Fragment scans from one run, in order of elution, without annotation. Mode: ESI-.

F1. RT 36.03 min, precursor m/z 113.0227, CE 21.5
68.9943 1000
59.0488 23

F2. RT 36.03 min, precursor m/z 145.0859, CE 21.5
145.0861 387
116.9269 61
116.9192 109
115.9195 1000
101.0594 321
100.9321 277
99.0802 209
83.0487 344
75.0978 40

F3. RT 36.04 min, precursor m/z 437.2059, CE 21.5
112.9842 1000
68.9942 90

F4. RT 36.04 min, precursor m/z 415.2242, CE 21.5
260.2579 410
213.9128 658
212.9106 1000
197.1675 424
127.1584 456

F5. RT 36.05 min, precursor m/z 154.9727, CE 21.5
154.9725 23
112.9842 1000
101.0368 27
68.9943 170
60.9856 287
58.9900 119

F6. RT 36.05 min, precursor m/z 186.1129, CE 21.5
186.1127 1000
173.1331 18
158.8921 229
142.8972 165
142.1225 27
125.0959 602
118.9750 19
112.9843 22
59.0122 22

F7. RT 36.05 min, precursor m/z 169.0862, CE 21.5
169.0862 542
159.9227 46
148.1350 45
125.0959 1000
125.0597 90
123.0804 55
97.0644 109
83.0489 49
78.1138 32
73.0711 36
71.0487 63

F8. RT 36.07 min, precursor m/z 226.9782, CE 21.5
112.9842 1000
68.9942 70

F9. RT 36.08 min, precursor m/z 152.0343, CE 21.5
152.0341 1000
122.0356 49
111.0600 26
78.9572 37
72.8891 29

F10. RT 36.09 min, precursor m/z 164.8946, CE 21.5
164.8954 1000
149.0078 28
121.0647 52
121.0282 301
104.8837 38
93.0330 34
71.0607 151

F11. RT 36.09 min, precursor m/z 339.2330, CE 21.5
339.2330 1000
163.1115 36

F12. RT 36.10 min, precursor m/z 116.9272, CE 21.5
116.9272 1000
100.9246 10
99.9243 100
73.0281 48

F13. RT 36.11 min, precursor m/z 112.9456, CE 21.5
68.9943 1000

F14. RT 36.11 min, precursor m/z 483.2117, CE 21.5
427.3990 162
327.7228 161
317.7156 166
226.8533 166
158.9741 1000
115.9196 351
112.9841 776
81.9926 148
68.9875 153

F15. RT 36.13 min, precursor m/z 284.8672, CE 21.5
284.8673 41
259.9994 22
252.8770 1000
232.1109 24
210.8769 24
209.1479 24
158.8893 142
112.9843 136
73.9743 21

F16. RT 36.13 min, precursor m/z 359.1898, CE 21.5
359.1867 201
295.1822 290
291.1592 215
254.9406 216
233.1662 1000
230.1096 193
112.9840 535
100.8621 181
94.8596 171
76.0475 211

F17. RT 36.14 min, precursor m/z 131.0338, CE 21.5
131.0337 426
113.9250 274
99.9240 154
87.0439 1000
85.0642 434
64.0265 136

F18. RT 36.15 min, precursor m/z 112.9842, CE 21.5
112.9842 93
68.9943 1000
59.0488 20

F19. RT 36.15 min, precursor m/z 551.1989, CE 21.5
112.9842 1000
68.9942 103

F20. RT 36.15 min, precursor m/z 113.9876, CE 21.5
113.9876 163
69.9976 857
68.9943 1000
59.0488 54
57.0329 29

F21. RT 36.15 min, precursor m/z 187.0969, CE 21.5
187.0969 1000
169.0862 26
159.8930 285
158.8920 220
143.8978 160
143.0704 14
142.8971 137
126.0990 32
125.0959 470
125.0601 16
116.9272 42
115.9190 29
112.9843 16
100.9324 13
99.9243 42
66.0502 13
59.0124 22

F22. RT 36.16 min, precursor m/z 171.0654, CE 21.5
171.0656 466
127.0751 674
112.9843 1000
102.9555 156
83.0489 68
76.9560 405
74.9603 291
59.0122 59

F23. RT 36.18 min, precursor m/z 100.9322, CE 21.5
100.9321 1000
57.0329 42
50.9238 29

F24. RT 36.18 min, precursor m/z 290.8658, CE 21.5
290.8657 21
258.8758 1000
164.8886 82

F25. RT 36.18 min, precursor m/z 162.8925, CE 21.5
162.8925 1000
119.0489 41
118.9912 31
91.0209 14

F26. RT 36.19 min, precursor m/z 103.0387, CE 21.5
103.0387 241
98.8975 49
61.9868 47
59.0486 301
57.0331 1000

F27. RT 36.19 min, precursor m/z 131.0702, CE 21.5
131.0703 390
113.9250 163
87.0438 710
85.0645 348
79.0533 78
69.9070 1000

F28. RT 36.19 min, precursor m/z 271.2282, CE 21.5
271.2281 620
226.9779 31
112.9843 1000
68.9943 40

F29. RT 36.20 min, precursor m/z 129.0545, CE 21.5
101.0231 343
85.0280 1000
61.9867 394

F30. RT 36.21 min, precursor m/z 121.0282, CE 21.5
121.0282 1000
94.0285 20
92.8253 19
70.1723 113
70.1679 72
59.5569 19

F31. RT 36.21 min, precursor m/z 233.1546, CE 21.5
233.1526 1000
201.9404 248
201.8652 23
200.9395 248
200.8655 38
188.9424 65
176.9417 17
159.8927 83
158.9305 11
158.8923 62
158.8828 18
157.8840 78
138.9989 216
137.0028 13
120.0809 13
112.9842 65
101.9237 10
83.0488 18

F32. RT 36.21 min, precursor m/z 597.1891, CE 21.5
474.5391 32
158.9745 1000
153.9235 27
115.9194 502
112.9842 161
100.9320 197
64.9008 23

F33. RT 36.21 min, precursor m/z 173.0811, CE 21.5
173.0810 1000
156.8934 47
155.8862 49
129.8776 31
129.0907 73
129.0546 43
127.1115 46
112.9842 68
111.0802 540
99.9238 33
89.0228 50
78.9529 63
76.9574 43
59.0123 47
57.0331 34

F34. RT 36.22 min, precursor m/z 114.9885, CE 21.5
114.9885 151
101.8671 31
99.9244 222
97.9299 45
72.9319 31
71.0122 103
69.9978 60
68.9943 1000
59.0488 45

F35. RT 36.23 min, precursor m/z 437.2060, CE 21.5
112.9843 1000
70.1510 32
68.9943 97

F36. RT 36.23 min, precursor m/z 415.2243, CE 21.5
241.9140 589
213.9104 816
212.9106 1000
173.0252 416
112.9842 759
51.9656 390

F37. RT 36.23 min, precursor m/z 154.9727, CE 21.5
154.9729 31
112.9843 1000
111.0802 26
111.0438 27
68.9942 175
60.9856 272
58.9900 110

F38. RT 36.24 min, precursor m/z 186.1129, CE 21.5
186.1128 1000
164.1042 18
158.8921 254
145.9279 20
142.8969 174
125.0960 605
112.9841 33
70.9977 30
70.9934 98

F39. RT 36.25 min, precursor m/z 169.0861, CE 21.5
169.0860 481
141.0905 43
125.0959 1000
125.0596 86
97.0645 59
74.0662 34
71.0487 70

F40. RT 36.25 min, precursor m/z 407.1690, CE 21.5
287.2633 36
112.9843 1000
71.0273 67
71.0233 89
68.9943 63

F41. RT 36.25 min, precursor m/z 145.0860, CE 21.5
145.0861 292
123.8343 41
116.9195 65
115.9194 1000
101.0593 433
100.9321 321
99.0801 186
96.9480 42
83.0488 383

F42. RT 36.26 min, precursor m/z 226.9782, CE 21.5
112.9843 1000
68.9943 82

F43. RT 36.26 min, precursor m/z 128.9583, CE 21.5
104.0894 207
101.0231 344
85.0279 1000
61.9867 177

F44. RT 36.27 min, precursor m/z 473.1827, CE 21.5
442.9005 37
442.8311 38
399.8311 39
176.9795 31
112.9843 1000
68.9942 54

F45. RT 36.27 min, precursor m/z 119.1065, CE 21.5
100.9242 371
71.0630 1000
61.9867 632
58.0443 282
55.0630 271

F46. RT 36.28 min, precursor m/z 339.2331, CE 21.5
339.2331 1000
163.1115 35

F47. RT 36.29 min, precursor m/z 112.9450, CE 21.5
68.9943 1000
59.0488 20

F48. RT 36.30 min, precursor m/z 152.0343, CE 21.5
152.0344 1000
122.0359 53
108.0444 66
78.9579 32
62.0873 28

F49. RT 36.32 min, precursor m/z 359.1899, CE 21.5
330.2002 197
295.1816 252
233.1668 1000
112.9842 599
106.8500 179

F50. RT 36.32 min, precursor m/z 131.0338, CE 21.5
131.0336 413
113.9252 232
110.9158 155
87.0437 1000
85.0645 444

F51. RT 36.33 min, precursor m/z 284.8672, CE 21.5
284.8696 44
252.9032 51
252.8770 1000
158.8894 119
130.9616 29
112.9841 144
68.9800 24

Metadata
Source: Solanum lycopersicum
Mass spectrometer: Thermo Q Exactive Plus Orbitrap
Treatment: hypoxia (48 h waterlogging)
Strain: Moneymaker
Method: C30 reversed phase, negative mode
Material: roots
Extract: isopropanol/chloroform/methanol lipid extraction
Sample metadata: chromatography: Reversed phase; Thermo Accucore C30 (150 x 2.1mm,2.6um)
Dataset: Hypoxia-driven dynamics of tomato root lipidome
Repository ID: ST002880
